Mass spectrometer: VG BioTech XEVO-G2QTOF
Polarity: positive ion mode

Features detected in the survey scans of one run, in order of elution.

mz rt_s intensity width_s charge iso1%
459.312 685 3.8e2 2 - -
603.384 685 3.7e2 1 - -
190.952 685 3.4e2 1 - -
523.440 685 3.3e2 1 - -
279.104 685 6.2e2 1 - -
427.284 685 9.4e2 2 - -
522.439 685 6.8e2 2 - -
479.413 685 4.5e2 2 - -
478.398 685 4.3e2 2 - -
283.265 685 4.2e2 3 - -
434.376 685 3.4e2 2 - -
185.093 685 3.8e2 3 - -
649.119 687 4.0e2 2 1 48
259.169 687 7.6e2 3 - -
504.427 687 7.0e2 2 - -
805.477 687 3.6e2 3 1 55
102.128 687 6.7e2 4 - -
453.297 687 5.1e2 1 - -
535.270 687 4.6e2 1 - -
196.066 687 3.8e2 3 - -
541.356 687 3.6e2 1 - -
669.474 687 3.6e2 2 - -
85.077 688 5.1e2 1 - -
338.337 688 4.1e2 1 - -
361.238 688 8.2e2 1 - -
171.148 688 3.7e2 2 - -
567.437 688 3.5e2 1 - -
622.288 688 4.5e2 1 - -
622.268 688 5.1e2 1 - -
623.287 689 7.7e2 1 - -
600.411 689 4.1e2 1 - -
623.292 689 7.5e2 2 - -
259.169 689 5.6e2 1 - -
1252.506 689 4.4e2 1 - -
567.429 689 5.6e2 1 - -
640.290 689 5.1e2 1 - -
669.473 689 3.9e2 2 - -
1213.616 689 7.3e2 1 - -
621.279 689 4.2e2 1 - -
656.280 689 7.2e2 2 - -
